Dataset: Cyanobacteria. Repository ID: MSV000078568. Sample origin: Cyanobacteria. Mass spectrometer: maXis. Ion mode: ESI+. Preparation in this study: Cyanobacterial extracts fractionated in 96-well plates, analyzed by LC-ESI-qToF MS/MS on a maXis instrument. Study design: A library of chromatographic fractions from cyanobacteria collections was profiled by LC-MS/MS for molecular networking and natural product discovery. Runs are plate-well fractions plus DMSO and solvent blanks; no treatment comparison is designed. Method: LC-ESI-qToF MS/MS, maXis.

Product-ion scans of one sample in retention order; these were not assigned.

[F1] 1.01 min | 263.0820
[261.131] 100
[223.977] 6
[129.986] 6
[130.120] 5
[239.839] 5
[147.066] 5
[134.998] 5
[187.074] 5
[55.025] 5
[217.120] 5
[252.864] 4
[96.986] 4
[197.975] 4
[260.282] 4

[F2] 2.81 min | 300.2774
[300.278] 100
[140.146] 15
[240.988] 9
[235.163] 7
[257.245] 6
[239.240] 5
[283.175] 4
[258.976] 4
[162.973] 3
[207.069] 3
[297.173] 3
[236.175] 3
[141.149] 3
[197.043] 3
[147.117] 3
[98.055] 3
[181.084] 3
[211.121] 3
[298.141] 3
[96.091] 3
[211.046] 3
[223.141] 3
[268.152] 3
[171.113] 3
[257.974] 3
[261.171] 3
[271.044] 2
[243.160] 2

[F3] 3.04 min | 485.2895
[466.320] 100
[412.287] 75
[467.316] 69
[470.284] 58
[278.132] 52
[425.276] 50
[203.187] 48
[275.169] 48
[129.986] 47
[349.242] 46
[210.269] 45
[319.245] 44
[235.179] 43
[444.316] 43
[304.183] 42
[415.211] 41
[175.154] 40
[291.040] 40
[430.305] 40
[303.045] 39
[370.166] 39
[207.129] 38
[482.258] 38
[199.069] 37
[235.133] 37
[447.729] 37
[448.303] 36
[208.814] 35

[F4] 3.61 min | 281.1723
[281.172] 100
[121.062] 71
[207.100] 54
[166.098] 51
[265.179] 26
[240.199] 20
[167.102] 18
[258.087] 17
[279.189] 15
[195.100] 14
[122.062] 13
[279.087] 12
[263.162] 12
[95.081] 11
[271.943] 11
[241.202] 11
[169.123] 11
[181.087] 11
[213.083] 11
[221.112] 10
[264.171] 10
[207.235] 10
[224.099] 10
[265.250] 10
[179.103] 10
[198.093] 10
[205.135] 10
[123.078] 9

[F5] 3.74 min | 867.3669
[453.166] 100
[454.176] 28
[455.165] 12
[746.404] 8
[360.897] 8
[381.211] 8
[782.422] 8
[161.092] 8
[477.106] 8
[622.901] 7
[574.085] 7
[483.194] 7
[571.123] 7
[334.887] 7
[437.182] 7
[533.205] 7
[568.775] 6
[301.122] 6
[406.843] 6
[519.970] 6
[539.247] 6
[668.964] 6
[790.039] 6
[437.196] 5

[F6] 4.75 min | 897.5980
[611.383] 100
[307.158] 83
[211.064] 70
[325.168] 70
[479.266] 46
[229.074] 38
[331.185] 29
[247.085] 26
[612.385] 25
[383.173] 24
[308.162] 22
[343.176] 20
[613.392] 19
[411.214] 18
[480.274] 18
[326.172] 16
[617.405] 15
[181.053] 13
[257.108] 13
[212.068] 11
[258.108] 10
[575.358] 8
[353.162] 8
[477.258] 8
[507.285] 8
[289.148] 8
[323.158] 7
[243.095] 7

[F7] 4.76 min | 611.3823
[325.168] 100
[307.157] 100
[211.064] 96
[229.075] 74
[343.176] 38
[308.161] 35
[383.173] 32
[239.095] 24
[247.082] 22
[212.065] 21
[323.148] 19
[575.368] 18
[199.069] 16
[257.101] 15
[361.191] 14
[326.172] 13
[181.053] 13
[230.078] 12
[479.267] 10
[225.080] 10
[494.238] 10
[341.133] 10
[432.195] 10
[371.170] 9
[295.158] 9
[577.403] 9
[347.185] 9
[576.350] 9

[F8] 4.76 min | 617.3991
[331.185] 100
[333.207] 28
[332.189] 19
[309.200] 15
[257.111] 14
[313.174] 11
[246.159] 11
[217.079] 7
[314.179] 7
[230.091] 6
[333.980] 5
[386.725] 5
[121.105] 5
[328.179] 5
[161.021] 5
[353.221] 5
[213.086] 5
[401.146] 5
[483.250] 5
[351.201] 5
[229.073] 5
[231.052] 5
[268.064] 5
[228.223] 4
[330.129] 4
[149.093] 4
[116.990] 4
[215.020] 4

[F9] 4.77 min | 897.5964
[307.159] 100
[611.379] 98
[325.167] 69
[211.065] 58
[612.387] 36
[229.073] 30
[479.271] 28
[343.179] 27
[383.177] 24
[247.088] 16
[257.109] 15
[239.094] 15
[308.164] 14
[331.189] 13
[326.172] 13
[575.362] 13
[212.067] 11
[313.171] 10
[613.393] 9
[344.184] 9
[243.090] 8
[225.079] 8
[289.145] 8
[480.272] 8
[323.150] 7
[453.156] 7
[403.254] 7
[617.398] 7

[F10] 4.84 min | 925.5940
[639.382] 100
[331.184] 82
[313.175] 56
[640.386] 51
[922.012] 41
[229.078] 37
[355.185] 36
[641.392] 35
[307.161] 26
[349.169] 21
[211.062] 20
[923.010] 20
[217.081] 19
[188.079] 19
[325.168] 17
[332.168] 16
[353.167] 16
[636.392] 16
[642.397] 15
[618.388] 15
[611.388] 14
[291.125] 14
[635.379] 14
[332.181] 14
[205.082] 13
[337.172] 13
[356.185] 11
[479.263] 11

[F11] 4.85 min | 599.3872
[309.203] 100
[310.208] 80
[207.099] 34
[311.210] 20
[313.177] 15
[208.104] 10
[149.093] 8
[209.106] 4
[333.205] 4
[291.194] 3
[331.182] 3
[314.178] 3
[80.068] 3
[150.094] 3
[235.135] 2
[307.154] 2
[195.105] 2
[483.273] 2
[166.097] 2
[105.056] 2
[584.417] 2
[217.082] 2
[226.103] 2
[313.241] 2
[314.385] 2
[325.179] 2
[353.207] 2
[312.215] 2

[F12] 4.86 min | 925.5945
[639.381] 100
[331.186] 79
[641.403] 74
[922.005] 59
[355.184] 56
[313.173] 55
[229.080] 53
[640.384] 45
[307.157] 44
[211.063] 35
[635.372] 32
[618.398] 29
[325.166] 26
[357.146] 26
[611.389] 23
[353.166] 20
[923.007] 20
[335.160] 17
[217.082] 16
[642.406] 15
[349.166] 15
[354.170] 14
[617.379] 14
[383.173] 14
[251.096] 14
[395.181] 13
[503.261] 13
[218.089] 13

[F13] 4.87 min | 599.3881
[310.208] 100
[309.203] 97
[207.099] 36
[313.175] 18
[311.208] 15
[208.102] 13
[291.194] 9
[314.181] 6
[292.199] 5
[166.095] 4
[315.190] 4
[209.103] 3
[149.093] 3
[189.050] 3
[312.170] 2
[530.441] 2
[198.970] 2
[234.194] 2
[312.218] 2
[349.149] 2
[165.088] 2
[301.180] 2
[309.257] 2
[331.193] 2
[405.243] 2
[515.089] 2
[103.986] 2
[229.096] 2

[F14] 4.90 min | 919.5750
[331.159] 100
[307.153] 87
[229.077] 78
[349.165] 72
[325.168] 71
[291.125] 58
[599.352] 56
[633.366] 51
[269.109] 47
[503.260] 39
[343.181] 37
[635.377] 35
[332.155] 34
[383.175] 34
[211.061] 32
[313.173] 31
[347.155] 31
[406.157] 31
[639.381] 31
[251.097] 30
[612.385] 30
[611.375] 29
[405.158] 27
[365.162] 27
[253.110] 26
[212.076] 26
[223.062] 25
[387.260] 24

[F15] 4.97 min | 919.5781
[307.157] 100
[331.161] 95
[211.063] 76
[633.358] 53
[349.170] 49
[611.384] 40
[325.181] 40
[639.385] 38
[479.266] 37
[635.381] 37
[199.058] 37
[249.080] 37
[519.293] 35
[501.255] 33
[502.249] 32
[423.206] 32
[251.093] 31
[365.160] 30
[367.187] 30
[332.161] 30
[677.987] 29
[599.364] 27
[405.159] 26
[269.105] 24
[227.063] 21
[325.129] 21
[403.142] 21
[503.275] 21

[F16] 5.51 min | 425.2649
[425.266] 100
[423.265] 20
[321.173] 14
[263.169] 9
[339.181] 9
[179.063] 8
[231.098] 7
[322.167] 7
[374.907] 7
[389.266] 7
[349.197] 7
[295.201] 6
[189.093] 6
[358.203] 6
[387.246] 6
[260.121] 5
[147.045] 5
[209.136] 5
[230.074] 5
[290.101] 5
[360.130] 5
[95.056] 5
[159.113] 5
[170.003] 5
[215.142] 5
[357.192] 5
[383.850] 5
[182.115] 5

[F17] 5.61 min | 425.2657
[425.263] 100
[231.100] 73
[357.196] 22
[321.173] 20
[229.079] 20
[211.066] 12
[159.080] 9
[173.092] 9
[367.165] 9
[122.060] 8
[389.263] 8
[203.107] 8
[227.099] 8
[347.254] 8
[358.187] 8
[202.042] 8
[236.077] 8
[156.956] 7
[179.094] 7
[261.105] 7
[309.093] 7
[135.010] 7
[423.226] 7
[221.144] 7
[328.172] 7
[416.282] 7
[189.090] 6
[291.169] 6

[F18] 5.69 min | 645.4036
[335.220] 100
[207.101] 37
[247.132] 34
[317.212] 29
[336.218] 22
[333.178] 21
[248.141] 18
[289.179] 11
[335.284] 10
[318.229] 10
[318.208] 9
[535.805] 8
[352.183] 7
[109.101] 7
[218.127] 7
[149.098] 7
[233.124] 7
[199.060] 7
[205.095] 7
[609.375] 7
[350.217] 7
[426.008] 7
[107.083] 6
[192.108] 6
[239.112] 6
[369.283] 6
[487.284] 6
[618.399] 6

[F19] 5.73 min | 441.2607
[231.100] 100
[441.262] 48
[232.102] 24
[159.079] 6
[233.104] 5
[335.166] 4
[439.287] 4
[339.182] 4
[95.087] 3
[148.074] 3
[219.110] 3
[225.048] 3
[168.899] 3
[357.212] 3
[425.260] 3
[275.113] 3
[333.183] 3
[226.960] 3
[353.068] 3
[337.175] 3
[45.071] 3
[439.237] 3
[300.149] 3
[274.014] 3
[279.048] 3
[361.181] 3
[397.177] 3
[397.199] 3

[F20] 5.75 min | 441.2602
[231.099] 100
[441.259] 36
[232.100] 16
[211.064] 5
[159.076] 4
[216.145] 4
[233.104] 4
[160.081] 4
[181.052] 3
[399.180] 3
[439.324] 3
[329.193] 3
[357.194] 3
[145.036] 3
[191.069] 3
[240.048] 3
[438.386] 3
[155.112] 3
[359.360] 3
[140.035] 3
[147.042] 3
[301.170] 3
[351.197] 3
[229.073] 3
[337.869] 3
[240.199] 3
[331.008] 3
[394.877] 3

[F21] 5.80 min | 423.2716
[423.269] 100
[179.068] 44
[235.130] 35
[291.190] 28
[273.178] 22
[319.194] 18
[292.192] 17
[389.267] 16
[293.137] 13
[421.235] 12
[185.083] 9
[168.075] 9
[263.098] 9
[353.240] 9
[202.135] 9
[344.234] 9
[420.177] 9
[137.055] 8
[177.130] 8
[383.171] 8
[318.211] 8
[294.127] 8
[219.140] 8
[249.076] 8
[413.954] 8
[167.071] 8
[252.104] 8
[139.012] 8

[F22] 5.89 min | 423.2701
[423.270] 100
[293.135] 66
[291.191] 34
[288.915] 21
[179.071] 20
[275.129] 16
[263.161] 13
[147.064] 10
[389.262] 10
[155.149] 9
[135.047] 9
[319.007] 9
[420.179] 8
[221.159] 8
[314.212] 8
[337.211] 8
[205.126] 7
[294.140] 7
[387.250] 7
[208.098] 7
[232.877] 7
[361.226] 7
[207.099] 7
[273.178] 7
[275.195] 7
[420.226] 7
[149.139] 7
[248.122] 7

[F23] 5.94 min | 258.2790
[258.280] 100
[256.300] 23
[256.265] 11
[189.165] 9
[195.076] 6
[113.135] 6
[174.987] 5
[207.169] 5
[134.982] 5
[193.157] 5
[195.209] 5
[238.158] 4
[220.949] 4
[206.153] 4
[239.025] 4
[239.191] 4
[147.011] 4
[224.102] 4
[173.079] 4
[229.136] 4
[240.270] 4
[196.976] 4
[235.078] 4
[256.200] 4
[109.101] 4
[163.173] 4
[176.960] 4
[111.083] 3

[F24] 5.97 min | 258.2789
[258.280] 100
[256.300] 37
[157.181] 6
[111.112] 6
[168.163] 6
[224.103] 6
[228.106] 6
[165.054] 5
[179.017] 5
[194.201] 5
[119.085] 5
[189.164] 5
[256.264] 4
[250.943] 4
[219.210] 4
[203.111] 4
[148.098] 4
[190.093] 4
[130.939] 4
[230.928] 4
[81.009] 4
[91.053] 4
[181.082] 3
[231.173] 3
[239.047] 3

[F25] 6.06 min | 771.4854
[771.484] 100
[133.996] 11
[199.091] 11
[245.063] 11
[281.139] 11
[400.217] 10
[556.486] 10
[458.083] 9
[287.003] 9
[565.064] 9
[265.956] 9
[335.196] 9
[273.036] 9
[665.815] 9
[610.749] 8
[546.814] 8
[133.086] 8
[641.363] 8
[723.081] 8
[397.118] 8
[726.076] 8
[326.936] 7
[341.209] 7
[438.090] 7
[685.374] 7
[707.840] 7
[381.198] 7
[407.191] 7

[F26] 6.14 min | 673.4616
[359.217] 100
[360.221] 33
[337.234] 30
[191.068] 23
[341.205] 14
[361.229] 13
[245.113] 10
[216.111] 9
[338.238] 9
[342.202] 6
[187.074] 6
[235.125] 5
[173.053] 5
[357.174] 5
[215.139] 5
[116.993] 5
[354.198] 4
[215.102] 4
[145.024] 4
[159.040] 4
[196.036] 4
[242.137] 4
[150.066] 4
[358.200] 4
[209.076] 3
[336.192] 3
[520.391] 3
[586.150] 3

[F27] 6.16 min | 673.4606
[359.217] 100
[360.222] 32
[337.235] 29
[191.068] 27
[361.231] 13
[257.109] 12
[235.131] 11
[245.114] 11
[338.239] 11
[341.207] 9
[231.097] 6
[223.128] 5
[173.053] 4
[192.070] 4
[216.106] 4
[285.141] 4
[149.091] 4
[116.992] 4
[215.101] 4
[339.183] 4
[208.071] 4
[342.210] 3
[357.174] 3
[218.127] 3
[335.187] 3
[202.087] 3
[263.072] 3
[371.227] 3

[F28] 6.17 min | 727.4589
[727.460] 100
[335.191] 9
[593.506] 6
[421.128] 5
[259.107] 5
[119.083] 4
[280.239] 4
[411.243] 4
[675.294] 4
[288.161] 4
[382.275] 4
[199.099] 4
[407.212] 4
[408.723] 4
[417.217] 4
[441.249] 4
[253.113] 3
[285.108] 3
[313.059] 3
[337.229] 3
[389.210] 3
[579.404] 3
[200.094] 3
[231.107] 3
[353.201] 3
[412.248] 3
[417.168] 3
[723.510] 3

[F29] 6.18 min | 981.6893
[335.189] 100
[239.095] 99
[667.441] 93
[353.199] 80
[257.107] 63
[359.215] 52
[668.449] 52
[535.331] 38
[439.235] 38
[673.459] 30
[240.099] 24
[371.213] 23
[536.334] 19
[275.117] 18
[354.201] 16
[336.193] 16
[245.112] 15
[341.204] 15
[253.107] 13
[243.093] 12
[631.421] 11
[649.433] 10
[440.242] 10
[669.454] 10
[227.096] 9
[269.108] 8
[216.118] 6
[674.470] 6

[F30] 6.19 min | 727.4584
[727.456] 100
[391.207] 5
[141.056] 5
[265.159] 5
[518.164] 5
[335.185] 5
[189.033] 5
[257.108] 5
[693.281] 5
[353.195] 4
[414.273] 4
[535.349] 4
[471.198] 4
[226.103] 4
[723.018] 4
[271.145] 4
[412.259] 4
[459.205] 4
[697.458] 4
[393.154] 4
[429.275] 4
[723.499] 4
[184.094] 4
[222.140] 4
[231.104] 4
[319.241] 4
[292.219] 4
[307.126] 4

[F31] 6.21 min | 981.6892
[353.200] 100
[667.445] 95
[335.189] 93
[239.096] 88
[257.108] 84
[359.216] 44
[668.450] 39
[371.210] 37
[535.331] 29
[673.463] 27
[439.241] 25
[336.190] 22
[275.120] 20
[669.456] 18
[240.098] 18
[269.105] 17
[372.212] 16
[245.112] 13
[631.434] 13
[649.448] 12
[243.093] 12
[341.205] 11
[251.097] 11
[209.083] 10
[536.336] 10
[479.233] 10
[339.188] 10
[369.191] 10

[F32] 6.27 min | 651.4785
[337.236] 100
[177.125] 18
[338.238] 16
[235.131] 8
[319.223] 3
[339.240] 3
[178.128] 3
[335.190] 2
[341.207] 2
[195.098] 2
[207.100] 2
[221.114] 2
[353.198] 1
[211.063] 1
[236.135] 1
[155.107] 1
[229.074] 1
[320.227] 1
[336.188] 1
[165.087] 1
[195.136] 1
[339.184] 1

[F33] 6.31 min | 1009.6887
[695.444] 100
[359.217] 52
[696.443] 46
[381.199] 38
[341.208] 35
[217.081] 32
[697.450] 19
[363.187] 13
[205.085] 12
[673.456] 10
[188.077] 10
[492.312] 9
[698.458] 9
[211.070] 9
[340.199] 9
[206.084] 8
[667.457] 8
[173.018] 7
[360.224] 7
[409.192] 7
[195.094] 7
[384.218] 6
[343.218] 6
[342.209] 6
[700.423] 6
[326.219] 5
[145.021] 5
[668.452] 5

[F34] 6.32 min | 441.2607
[441.261] 100
[403.354] 30
[421.365] 20
[335.189] 18
[229.076] 17
[422.376] 16
[279.233] 16
[231.095] 14
[233.226] 12
[248.089] 12
[425.346] 11
[151.147] 11
[277.252] 10
[245.218] 10
[173.957] 10
[211.066] 9
[311.192] 8
[404.347] 8
[293.252] 8
[189.169] 7
[150.137] 7
[165.051] 7
[181.089] 7
[276.245] 7
[131.082] 7
[208.106] 7
[247.217] 7
[291.279] 7

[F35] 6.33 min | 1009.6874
[695.441] 100
[696.443] 42
[341.205] 29
[359.218] 28
[205.078] 24
[381.198] 21
[492.310] 15
[217.084] 15
[382.201] 13
[173.018] 10
[697.447] 10
[673.458] 10
[667.442] 10
[326.223] 9
[143.981] 8
[211.065] 8
[247.086] 7
[339.185] 7
[342.208] 7
[229.078] 7
[360.216] 6
[385.182] 6
[693.404] 6
[674.463] 6
[256.060] 6
[187.067] 6
[353.199] 6
[477.298] 5

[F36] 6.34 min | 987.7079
[359.216] 100
[673.461] 59
[360.221] 38
[341.205] 29
[217.081] 19
[188.079] 19
[674.468] 17
[342.210] 13
[335.188] 10
[669.448] 10
[353.197] 9
[675.465] 7
[670.449] 7
[668.440] 6
[229.077] 6
[337.230] 5
[383.168] 5
[319.207] 5
[373.207] 5
[336.194] 5
[362.222] 5
[357.186] 5
[649.433] 4
[230.080] 4
[372.213] 4
[355.201] 4
[145.023] 4
[205.083] 4

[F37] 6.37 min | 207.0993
[195.114] 100
[168.099] 57
[181.053] 54
[105.028] 52
[177.103] 45
[207.098] 39
[159.093] 38
[197.047] 27
[126.051] 23
[186.107] 22
[123.118] 22
[139.006] 21
[95.085] 20
[141.061] 20
[125.102] 19
[185.997] 19
[119.041] 19
[145.072] 19
[155.107] 19
[182.055] 19
[164.115] 19
[180.039] 18
[205.081] 18
[135.056] 18
[149.099] 18
[155.052] 18
[178.975] 18
[100.048] 17

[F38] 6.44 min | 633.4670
[319.224] 100
[320.227] 27
[337.235] 11
[207.100] 5
[341.204] 4
[321.232] 3
[338.234] 3
[335.190] 3
[257.878] 2
[504.300] 2
[261.216] 2
[193.027] 2
[211.080] 2
[290.249] 2
[631.340] 2
[203.825] 2
[244.095] 2
[271.126] 2
[293.200] 2
[155.109] 2
[250.076] 2
[265.178] 2
[339.220] 2
[181.087] 2
[199.116] 2
[479.342] 2
[322.271] 2
[359.220] 2

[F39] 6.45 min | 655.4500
[207.099] 100
[337.234] 89
[338.239] 53
[341.206] 45
[208.102] 30
[342.211] 24
[209.104] 20
[320.227] 14
[359.218] 14
[339.237] 13
[319.219] 11
[214.037] 8
[196.100] 8
[375.265] 7
[527.251] 7
[345.220] 7
[297.259] 7
[321.238] 6
[361.215] 6
[211.060] 6
[235.128] 6
[173.100] 6
[512.089] 6
[213.098] 6
[573.984] 6
[234.002] 5
[335.194] 5
[403.274] 5

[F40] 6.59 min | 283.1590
[151.149] 100
[265.148] 77
[219.078] 58
[259.213] 58
[171.134] 57
[283.158] 57
[133.102] 52
[207.129] 52
[121.101] 51
[223.135] 51
[111.122] 48
[200.258] 47
[158.015] 46
[113.095] 44
[175.900] 40
[260.082] 40
[269.252] 40
[265.253] 26

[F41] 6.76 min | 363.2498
[235.130] 100
[363.247] 50
[275.162] 34
[175.109] 17
[247.167] 16
[361.227] 16
[287.314] 15
[276.162] 13
[236.131] 13
[234.157] 13
[286.310] 13
[262.150] 12
[347.245] 12
[346.241] 11
[262.196] 10
[164.084] 10
[194.995] 9
[306.256] 9
[311.192] 9
[173.120] 9
[205.120] 9
[274.158] 8
[192.110] 8
[152.144] 8
[285.182] 8
[248.270] 8
[214.920] 8
[251.166] 8

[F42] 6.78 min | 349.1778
[349.179] 100
[235.130] 12
[142.121] 5
[144.076] 5
[278.264] 5
[304.241] 5
[265.155] 4
[163.107] 4
[132.089] 4
[333.233] 4
[219.089] 4
[221.156] 4
[287.118] 4
[220.136] 4
[245.183] 4
[265.029] 4
[331.870] 4
[347.254] 4
[305.151] 4
[329.236] 4
[279.231] 4
[302.286] 4
[293.227] 4
[347.214] 4
[219.175] 4
[236.906] 4
[316.258] 4
[93.067] 3

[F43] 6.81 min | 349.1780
[349.178] 100
[235.127] 21
[241.944] 4
[288.025] 4
[72.982] 4
[189.128] 4
[207.101] 4
[157.105] 3
[166.137] 3
[270.312] 3
[347.165] 3
[324.103] 3
[347.128] 3
[288.989] 3
[334.244] 3
[162.015] 3
[277.186] 3
[347.200] 3
[299.200] 3
[314.240] 3
[129.066] 3
[131.082] 3
[215.066] 3
[237.191] 3
[245.181] 3
[275.125] 3
[346.253] 3
[313.252] 3

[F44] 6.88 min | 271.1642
[271.164] 100
[257.073] 7
[208.210] 7
[192.184] 7
[163.147] 6
[269.210] 6
[144.088] 5
[160.136] 5
[231.085] 5
[158.961] 5
[223.202] 5
[155.109] 5
[239.178] 5
[97.064] 5
[123.920] 5
[205.200] 5
[231.246] 5
[141.117] 4
[228.205] 4
[251.194] 4
[154.131] 4
[156.107] 4
[116.962] 4
[223.167] 4
[159.110] 4
[181.156] 4
[254.102] 4
[169.183] 4

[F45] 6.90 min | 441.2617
[441.261] 100
[229.155] 15
[219.097] 11
[245.154] 11
[285.178] 11
[355.185] 9
[339.186] 7
[367.222] 7
[439.233] 7
[403.161] 7
[247.185] 7
[401.129] 7
[283.165] 6
[371.196] 6
[215.107] 6
[398.080] 6
[265.145] 6
[373.126] 6
[220.109] 5
[419.182] 5
[352.219] 5
[439.304] 5
[284.211] 5
[401.216] 5
[159.081] 5
[188.114] 5
[288.924] 5
[365.202] 5

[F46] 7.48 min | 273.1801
[273.181] 100
[230.220] 27
[229.209] 13
[271.316] 8
[271.082] 8
[267.181] 7
[235.206] 6
[243.113] 6
[195.095] 6
[159.072] 5
[212.209] 5
[104.083] 5
[207.212] 5
[194.193] 5
[161.135] 4
[271.119] 4
[244.026] 4
[231.223] 3

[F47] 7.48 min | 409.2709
[409.271] 100
[407.192] 14
[303.183] 8
[239.129] 6
[184.886] 6
[314.114] 6
[170.947] 6
[145.096] 6
[301.135] 6
[324.157] 6
[191.091] 5
[261.120] 5
[407.360] 5
[123.014] 5
[325.168] 5
[188.984] 5
[267.158] 5
[328.157] 5
[387.167] 5
[205.160] 5
[393.320] 5
[122.976] 5
[157.081] 5
[159.078] 5
[222.158] 5
[365.163] 5
[369.174] 5
[282.145] 5

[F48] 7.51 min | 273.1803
[273.180] 100
[230.220] 45
[229.216] 20
[248.232] 10
[267.162] 9
[212.212] 9
[227.232] 7
[231.226] 7
[134.036] 6
[271.282] 6
[103.076] 6
[271.250] 5
[247.226] 5
[268.311] 5
[131.105] 5
[104.089] 5
[174.156] 5
[109.098] 5
[146.121] 5
[271.312] 5
[271.162] 4
[173.149] 4
[121.101] 4
[160.128] 4

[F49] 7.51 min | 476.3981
[409.270] 100
[410.274] 39
[371.296] 12
[257.194] 11
[285.175] 9
[371.802] 9
[411.279] 9
[251.195] 9
[175.889] 7
[409.170] 7
[266.700] 7
[119.049] 7
[273.187] 7
[435.960] 7
[372.382] 6
[410.334] 6
[409.689] 6
[437.245] 6
[248.188] 6
[261.107] 6
[391.183] 6
[266.192] 6
[347.321] 6
[207.098] 5
[371.239] 5
[362.299] 5
[293.200] 5
[135.058] 5

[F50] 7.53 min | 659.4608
[409.272] 100
[273.178] 48
[410.273] 39
[659.462] 32
[274.185] 13
[411.274] 7
[409.152] 6
[592.360] 6
[431.251] 5
[579.604] 5
[204.114] 4
[275.200] 4
[107.968] 4
[525.296] 4
[621.038] 4
[95.088] 4
[656.387] 4
[173.136] 4
[143.099] 4
[503.375] 4
[619.234] 4
[414.242] 3
[521.140] 3
[365.125] 3
[410.330] 3
[432.270] 3
[211.207] 3
[290.191] 3

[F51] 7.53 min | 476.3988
[409.270] 100
[410.275] 24
[474.344] 14
[409.156] 12
[229.212] 11
[362.793] 10
[275.208] 9
[154.129] 9
[251.198] 9
[374.301] 9
[268.174] 8
[371.304] 8
[385.086] 8
[371.796] 8
[303.180] 8
[174.159] 7
[372.789] 7
[473.189] 7
[222.160] 7
[248.022] 7
[266.206] 7
[351.122] 7
[362.301] 7
[409.443] 7
[256.981] 6
[221.076] 6
[285.195] 6
[354.314] 6
